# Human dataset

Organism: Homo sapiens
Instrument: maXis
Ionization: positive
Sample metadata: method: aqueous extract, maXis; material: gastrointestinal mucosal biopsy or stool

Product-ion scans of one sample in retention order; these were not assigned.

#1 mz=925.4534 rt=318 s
104.055 23
120.083 19
129.105 44
130.070 34
136.080 55
159.097 100
211.151 19
223.118 19
240.103 22
316.138 28
336.125 31
374.190 21
535.759 20
544.756 31
593.272 23
672.327 23
773.374 23
922.034 21

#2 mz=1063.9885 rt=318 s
129.106 68
136.081 27
149.076 34
259.098 54
260.114 93
301.112 45
373.197 26
430.161 89
431.160 32
520.272 38
543.249 100
544.248 43
614.288 55
615.289 47
685.319 52
686.330 29
798.695 25
1063.991 45

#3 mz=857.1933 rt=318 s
104.056 32
129.105 100
136.080 30
149.078 39
187.148 65
201.130 29
209.100 30
215.146 26
229.125 28
243.140 29
260.114 75
300.129 24
344.192 26
373.200 24
401.179 20
520.277 22
725.946 23
726.453 26

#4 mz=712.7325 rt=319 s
102.057 15
104.056 10
110.074 14
120.083 51
129.105 100
130.066 10
130.108 9
136.079 32
155.085 12
159.095 22
183.080 10
186.127 11
201.127 11
233.170 11
240.103 23
258.114 21
260.110 10
358.161 10

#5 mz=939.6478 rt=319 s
104.055 21
120.085 22
129.105 75
149.077 32
187.147 56
197.132 21
201.126 40
215.143 50
229.123 21
243.138 28
244.138 21
260.112 100
261.164 20
300.127 32
344.189 30
373.195 40
668.915 21
732.966 22

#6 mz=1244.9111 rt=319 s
110.073 26
129.066 15
129.105 100
136.077 19
186.127 16
200.106 12
230.154 18
240.104 48
243.149 12
258.114 36
329.152 70
458.196 34
480.295 21
485.243 12
605.273 12
608.390 12
938.476 19
977.501 13

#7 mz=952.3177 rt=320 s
104.055 24
110.076 32
120.084 49
129.104 100
136.078 29
149.077 27
185.096 45
187.148 28
215.140 42
229.124 25
242.155 25
243.136 31
260.111 100
275.181 24
290.120 30
344.193 25
373.196 31
790.482 30

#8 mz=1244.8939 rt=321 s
120.081 28
129.103 100
136.078 37
138.055 31
155.082 21
186.123 29
204.090 19
240.101 43
249.123 21
257.199 15
258.109 29
312.179 16
329.146 55
358.162 19
443.239 21
458.193 36
480.286 32
736.474 29

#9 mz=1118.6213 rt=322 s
204.089 9
227.173 20
248.124 12
256.144 8
284.141 20
326.245 18
385.187 18
425.311 19
475.290 10
489.305 14
513.242 9
531.255 100
532.256 36
533.260 9
560.379 9
694.317 34
695.323 12
1118.622 31

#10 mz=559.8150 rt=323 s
130.050 74
136.077 41
147.077 94
159.091 51
170.043 24
171.147 22
185.167 25
199.179 77
227.175 100
228.174 24
230.113 30
233.127 21
248.125 52
256.144 75
277.155 22
284.137 73
326.242 50
367.176 21

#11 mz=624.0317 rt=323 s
477.988 5
540.005 12
558.016 4
622.030 100

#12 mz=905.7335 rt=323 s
101.072 14
104.052 15
110.070 15
112.037 16
120.080 34
129.102 100
136.077 31
155.081 26
155.115 15
170.059 16
183.111 20
186.124 14
201.121 14
235.110 14
240.098 32
240.134 20
258.111 18
329.143 16

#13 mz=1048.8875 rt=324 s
120.078 23
129.103 44
136.075 68
159.091 56
169.097 27
173.127 18
186.077 18
186.121 35
201.121 20
204.135 18
270.149 23
312.156 19
358.159 17
462.199 17
655.343 19
770.909 22
1043.887 20
1048.887 100

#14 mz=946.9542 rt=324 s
110.071 40
129.103 100
136.075 76
143.118 31
147.078 24
169.133 47
173.128 49
186.123 29
187.074 32
197.127 24
201.120 49
284.122 32
332.107 23
427.180 32
432.190 26
513.295 33
593.321 49
732.047 23

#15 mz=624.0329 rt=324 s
477.989 4
540.006 11
622.029 100

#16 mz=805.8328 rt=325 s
101.072 9
110.073 20
129.104 40
130.066 25
132.082 9
136.077 100
157.062 9
159.093 41
169.135 19
173.130 10
183.150 10
186.126 11
201.125 15
226.158 12
235.145 12
251.105 15
258.110 10
312.158 16

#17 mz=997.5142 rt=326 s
101.073 17
110.072 29
129.104 65
136.077 100
155.083 16
159.093 49
169.135 35
173.129 22
186.126 19
201.124 19
245.081 27
258.112 19
291.171 17
312.159 24
581.830 19
593.322 19
593.826 22
625.336 20

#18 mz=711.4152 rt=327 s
120.082 11
129.105 17
136.079 14
159.094 11
171.154 18
199.148 9
199.184 69
200.187 8
213.164 12
227.180 100
228.182 16
235.151 7
312.233 8
326.250 47
327.256 9
390.243 8
418.225 7
425.323 11

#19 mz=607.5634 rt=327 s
102.058 24
110.073 37
120.084 64
129.105 41
130.089 22
136.080 84
147.116 29
166.066 19
173.094 30
181.110 38
192.080 24
209.107 100
248.164 41
280.144 19
337.172 17
438.224 20
446.270 43
466.214 45

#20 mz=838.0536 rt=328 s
110.073 20
129.105 37
130.068 14
132.084 11
136.078 100
159.095 35
169.137 17
173.131 10
185.167 13
186.128 15
197.132 11
201.128 14
213.164 15
226.160 14
235.150 13
245.081 10
251.107 16
312.161 18

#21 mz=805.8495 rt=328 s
110.073 23
129.105 45
130.067 23
136.078 100
137.082 12
155.084 11
157.064 10
159.095 38
169.136 17
173.131 11
185.168 10
186.127 12
197.131 13
201.127 14
226.159 12
251.108 16
312.161 22
581.837 10

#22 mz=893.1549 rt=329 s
104.053 13
129.102 24
130.066 30
132.082 13
136.075 24
159.092 100
187.086 12
233.096 14
244.095 16
261.093 20
373.180 12
480.218 13
494.275 34
544.745 24
722.387 15
755.345 16
773.355 27
774.352 15

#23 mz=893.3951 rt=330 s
104.051 23
110.070 29
120.079 25
129.101 65
130.065 56
136.074 39
159.091 100
185.050 23
187.081 25
258.104 22
331.119 22
472.220 23
494.266 66
544.736 34
609.293 23
722.376 34
773.347 57
774.352 25

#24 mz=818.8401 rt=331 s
129.101 95
136.074 100
158.044 28
159.091 45
171.112 25
185.161 38
187.139 31
201.119 28
231.059 35
251.100 29
273.068 30
312.154 37
360.102 27
388.096 82
473.191 42
501.180 60
572.219 70
643.250 44

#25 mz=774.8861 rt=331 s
110.070 24
119.047 12
120.080 22
129.064 14
129.101 53
130.064 21
132.079 13
136.075 100
137.077 14
147.112 12
159.090 58
169.132 16
186.123 20
226.154 15
251.104 14
258.106 12
312.156 18
425.244 12

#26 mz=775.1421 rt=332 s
110.071 28
120.081 17
129.102 49
130.066 16
132.082 11
136.075 100
155.081 13
159.091 58
160.092 14
169.132 17
171.111 12
173.129 24
186.122 16
201.123 11
215.141 13
251.100 11
312.154 14
581.818 11

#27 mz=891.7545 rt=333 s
120.080 48
129.102 52
136.076 100
173.128 39
175.117 35
201.127 36
243.111 52
244.095 33
341.109 36
358.133 54
381.108 31
399.186 47
400.189 30
473.166 46
601.228 29
725.375 35
877.945 40
878.434 41

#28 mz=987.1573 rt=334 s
102.055 32
110.071 100
129.102 100
130.086 31
136.074 55
185.092 47
187.111 30
201.086 86
215.136 31
226.115 29
257.129 33
285.163 42
297.157 31
300.154 38
360.161 28
529.260 43
631.332 28
830.707 31

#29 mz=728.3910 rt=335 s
120.079 7
125.070 7
129.101 8
136.075 21
185.165 42
213.159 100
214.162 11
235.143 12
256.141 9
263.137 7
284.139 10
312.227 38
313.229 5
376.220 6
491.250 15
491.752 6
572.779 8
698.361 7

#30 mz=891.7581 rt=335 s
102.055 39
110.070 38
120.081 100
129.063 37
129.103 92
136.074 57
159.091 84
183.152 48
189.090 40
226.116 36
227.065 38
229.115 46
240.136 41
243.111 43
245.079 43
312.151 38
439.251 41
877.927 48

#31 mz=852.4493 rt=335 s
110.069 37
120.082 74
129.101 100
136.075 50
159.092 47
172.070 29
173.129 32
186.126 36
200.103 52
271.142 57
271.174 39
297.116 29
365.211 31
368.189 32
512.283 30
632.377 55
633.379 33
641.321 35

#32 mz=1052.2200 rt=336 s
120.079 34
129.103 47
136.077 35
155.081 18
159.115 17
175.119 25
239.171 15
263.104 16
286.145 17
288.136 14
298.139 17
311.173 15
383.207 16
456.183 16
479.247 16
703.392 14
944.422 16
1052.221 100

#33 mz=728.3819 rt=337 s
120.078 6
125.069 6
129.100 8
136.073 22
159.088 7
185.162 44
186.165 9
213.156 100
214.158 18
235.140 15
256.139 11
284.134 10
312.223 27
313.226 8
491.244 16
491.746 9
572.773 8
698.347 8

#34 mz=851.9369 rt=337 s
120.077 51
129.099 100
136.074 57
147.074 29
185.127 37
217.128 32
226.154 37
244.159 39
271.141 67
283.140 31
311.164 28
366.218 28
368.189 32
484.276 29
512.282 30
629.305 35
632.371 61
635.339 28

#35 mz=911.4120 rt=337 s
129.100 12
136.074 14
172.056 30
241.076 12
250.117 14
259.089 54
301.099 50
430.138 100
431.141 21
543.221 58
544.224 19
614.256 44
615.261 27
685.293 48
686.295 12
798.372 18
811.292 21
897.439 11

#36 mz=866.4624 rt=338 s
101.069 43
110.070 44
120.079 33
129.101 72
136.073 55
185.125 42
186.083 36
187.102 29
189.084 31
213.086 34
215.134 41
217.077 100
272.153 30
316.112 53
573.296 50
654.373 27
672.364 44
752.409 29

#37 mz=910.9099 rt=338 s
129.100 12
172.058 30
256.162 10
259.089 41
301.098 44
430.139 100
431.141 21
438.175 15
543.221 56
544.224 14
614.257 48
615.260 16
685.292 35
686.295 10
696.267 10
798.374 10
811.296 20
897.442 11

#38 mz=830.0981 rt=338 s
110.069 28
120.078 35
129.100 50
136.073 24
171.110 19
185.161 100
213.084 17
213.155 62
239.149 14
240.093 14
240.133 14
258.139 14
326.238 15
328.110 33
399.178 14
427.176 15
442.200 20
511.256 13

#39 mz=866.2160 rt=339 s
110.070 59
120.079 72
129.101 100
136.074 66
159.088 69
187.065 47
187.137 28
188.069 38
188.103 32
201.089 32
215.111 28
215.137 29
217.080 52
217.126 38
235.104 39
240.129 34
567.280 33
800.434 32

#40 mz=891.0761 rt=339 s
120.078 71
129.100 79
136.073 54
159.088 100
200.102 30
201.119 30
208.115 30
217.129 38
242.107 48
259.108 32
261.149 36
276.130 32
361.175 43
410.130 37
428.181 35
501.201 32
660.325 36
750.409 29

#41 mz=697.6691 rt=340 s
120.078 44
129.099 24
136.073 92
147.109 19
202.083 20
220.092 21
230.146 17
247.103 69
248.157 36
258.103 23
265.114 100
266.117 20
275.098 48
332.120 34
375.156 29
403.156 20
446.252 38
447.256 19

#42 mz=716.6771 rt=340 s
102.054 17
110.069 16
120.078 48
129.100 37
130.085 19
136.072 100
137.076 25
141.063 30
147.111 30
159.073 33
160.077 16
187.067 31
201.082 14
221.089 21
240.129 14
248.156 31
329.136 14
446.255 30

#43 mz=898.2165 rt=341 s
120.077 55
129.100 78
136.074 58
147.075 34
169.094 29
171.107 33
173.126 40
183.149 29
185.160 34
219.147 45
247.141 100
259.109 28
329.176 29
355.153 26
357.146 35
360.223 34
456.249 27
576.228 30

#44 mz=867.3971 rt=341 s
110.069 38
120.077 72
129.099 87
136.073 34
155.084 27
159.087 100
159.110 42
185.161 33
188.068 38
201.122 27
217.131 26
242.108 56
245.127 31
258.117 27
272.167 27
286.113 29
319.131 47
366.141 26

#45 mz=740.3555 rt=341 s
102.054 67
120.079 57
129.064 58
129.100 43
136.073 100
147.110 30
171.111 20
187.068 43
199.104 18
221.090 25
230.110 19
247.103 30
248.157 62
258.104 87
265.114 29
282.139 27
446.252 80
447.256 23

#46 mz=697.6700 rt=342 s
120.078 56
129.063 13
129.100 20
130.085 15
136.073 86
181.095 15
202.084 19
247.103 57
248.157 31
258.103 22
265.113 100
266.119 17
275.098 39
332.121 31
375.158 15
403.155 19
428.245 13
446.254 38

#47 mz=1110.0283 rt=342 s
120.078 23
129.102 29
136.072 46
147.111 34
199.101 22
204.082 21
231.092 23
248.151 38
261.141 20
337.182 30
446.255 42
447.256 24
564.792 26
649.260 20
940.516 20
962.926 23
1033.958 20
1110.024 100

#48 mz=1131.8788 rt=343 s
129.102 35
155.081 35
226.152 39
242.112 100
254.151 38
313.187 36
341.182 83
398.235 72
441.719 37
470.223 55
526.298 45
541.260 59
542.263 34
568.290 63
568.791 41
569.289 36
612.296 39
882.427 63

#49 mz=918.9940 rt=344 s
129.103 51
136.073 21
171.149 22
185.094 15
199.107 14
199.178 78
200.100 17
200.180 17
201.120 15
213.088 16
227.174 100
228.177 30
231.094 15
314.170 22
326.245 39
327.244 16
425.309 14
426.313 14

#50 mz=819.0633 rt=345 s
110.070 41
120.079 45
129.101 25
136.076 23
169.095 17
171.112 30
185.090 18
199.107 70
209.103 22
221.112 23
231.099 17
282.142 17
300.155 27
318.165 100
319.167 24
337.195 40
365.194 25
408.233 24

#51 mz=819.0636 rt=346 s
110.072 33
120.080 29
129.102 10
136.075 9
171.112 24
185.090 9
199.107 36
221.113 16
266.123 10
282.143 18
300.154 13
318.165 100
319.169 12
337.196 25
365.193 17
408.233 12
436.228 20
622.293 8

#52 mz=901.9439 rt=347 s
129.102 66
136.073 32
185.095 38
227.099 28
228.131 22
242.112 100
279.098 34
313.186 22
314.190 25
341.180 41
357.179 25
365.162 21
407.191 35
415.197 24
428.209 22
470.221 26
541.259 45
612.301 26

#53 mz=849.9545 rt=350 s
120.080 10
129.102 25
136.075 15
171.150 13
199.145 14
199.179 49
216.094 10
226.119 13
227.174 100
228.178 13
263.138 12
326.243 67
327.245 12
397.315 13
425.311 27
489.305 17
555.770 21
588.369 17

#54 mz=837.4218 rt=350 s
110.071 33
120.081 21
129.102 63
130.068 20
136.075 33
159.092 29
185.090 29
199.074 19
242.112 100
242.145 22
278.153 30
312.155 19
313.186 19
341.180 57
345.185 19
357.181 19
541.260 25
612.298 20

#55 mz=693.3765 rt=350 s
110.070 29
120.079 30
129.066 21
129.101 100
132.102 23
136.076 45
185.166 21
195.113 24
215.142 24
218.088 22
224.163 22
240.135 25
284.156 30
341.181 21
358.156 21
467.224 28
596.268 36
602.025 22

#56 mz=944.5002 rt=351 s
110.071 37
120.080 100
129.101 45
136.076 65
173.127 36
197.131 42
201.090 26
201.122 58
204.088 32
213.147 29
228.130 37
235.150 24
242.147 41
242.186 27
327.201 28
853.493 27
887.502 30
944.506 27

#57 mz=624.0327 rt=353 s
477.988 6
540.005 12
558.016 4
622.030 100

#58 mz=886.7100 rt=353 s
120.081 51
129.101 100
136.074 34
157.098 19
159.091 18
171.075 18
173.126 18
183.150 20
185.167 18
186.120 22
187.109 17
199.177 25
201.122 20
227.172 44
229.116 25
240.135 30
247.106 18
315.168 21

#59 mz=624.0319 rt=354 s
477.988 5
540.005 12
622.029 100

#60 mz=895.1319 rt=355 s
120.080 100
129.102 99
136.076 20
141.068 18
143.117 22
148.061 41
159.088 27
171.112 26
181.096 26
186.123 20
199.108 24
201.122 29
212.102 37
231.121 23
233.162 21
261.147 21
295.141 20
410.167 24

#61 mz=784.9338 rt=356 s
129.101 6
136.075 12
171.149 9
199.143 11
199.180 49
213.159 8
227.175 100
228.177 12
256.144 7
277.153 6
284.137 6
312.228 8
326.243 54
327.246 10
425.311 16
475.290 6
489.306 8
491.250 9

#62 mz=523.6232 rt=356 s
120.080 43
130.064 36
136.075 79
159.092 92
171.148 75
185.165 23
199.142 31
199.179 100
200.142 17
213.161 27
227.175 93
256.145 29
263.138 21
284.137 38
312.226 20
326.242 30
369.183 24
386.215 26

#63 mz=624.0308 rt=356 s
477.988 4
540.005 11
622.030 100

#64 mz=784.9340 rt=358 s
120.080 20
129.102 25
136.076 18
159.091 17
171.149 9
199.144 15
199.180 59
200.184 10
213.159 11
227.175 100
228.178 17
326.243 60
327.246 15
376.222 10
397.314 9
425.311 19
491.248 14
491.749 9

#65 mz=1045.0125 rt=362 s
120.079 34
129.102 48
136.077 50
159.089 60
173.124 17
203.085 16
229.081 23
231.092 16
244.092 31
258.112 21
292.126 17
318.164 100
358.139 21
465.233 19
470.224 20
492.217 16
492.728 15
815.353 22

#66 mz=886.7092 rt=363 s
120.080 30
129.101 33
136.074 35
159.093 15
171.148 23
199.144 17
199.179 75
213.086 37
213.158 22
226.154 18
227.175 100
228.177 19
284.125 20
326.242 63
425.312 30
471.328 26
578.311 22
642.389 16

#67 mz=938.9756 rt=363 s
104.057 20
110.071 23
120.081 73
129.103 100
136.074 48
159.090 34
167.080 21
173.127 20
185.165 48
186.170 20
201.121 21
212.104 24
213.159 74
235.107 21
267.148 22
299.136 25
312.228 37
702.321 23

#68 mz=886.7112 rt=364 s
120.080 23
129.101 22
136.075 21
159.091 15
171.149 20
199.143 13
199.179 74
213.087 16
226.154 25
227.174 100
228.178 14
256.144 13
284.125 16
326.242 49
425.311 16
471.326 14
578.310 14
642.385 13

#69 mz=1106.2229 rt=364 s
110.072 16
129.102 26
136.074 20
159.089 19
199.141 24
199.181 32
201.125 28
227.175 62
244.166 18
326.242 100
327.256 17
397.307 16
425.308 44
426.316 20
475.284 17
490.315 16
588.375 24
928.452 23

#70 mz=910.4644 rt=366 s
120.080 18
129.102 18
136.076 16
185.164 46
213.159 100
214.162 8
235.145 9
253.117 13
256.144 9
267.208 7
284.138 7
312.227 46
313.231 8
447.292 11
475.292 10
547.269 8
672.826 11
673.324 11

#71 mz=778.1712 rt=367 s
102.056 23
110.071 24
120.080 100
129.102 79
136.077 16
159.090 30
171.111 13
185.128 15
186.086 15
200.137 14
201.123 17
212.140 15
215.138 21
243.136 14
244.128 14
280.139 40
295.141 23
299.140 14

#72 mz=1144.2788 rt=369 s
120.081 43
129.100 26
136.075 100
168.062 26
197.125 24
215.138 80
216.148 23
233.125 26
242.149 38
243.133 63
244.132 26
261.121 34
310.142 22
329.184 25
361.204 39
385.182 29
406.195 47
878.470 40

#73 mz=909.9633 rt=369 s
110.071 41
120.079 100
129.102 95
136.075 78
157.136 28
159.109 26
185.164 65
197.127 37
201.124 25
213.157 56
226.116 34
228.170 24
258.113 26
283.141 24
312.230 32
313.228 26
395.232 29
455.224 24

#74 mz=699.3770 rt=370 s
102.055 32
110.072 58
120.080 74
129.101 90
132.102 24
136.076 34
137.080 42
175.120 30
185.168 21
187.102 22
201.083 24
215.137 39
223.113 24
239.143 22
251.148 27
280.137 100
281.142 26
393.222 23
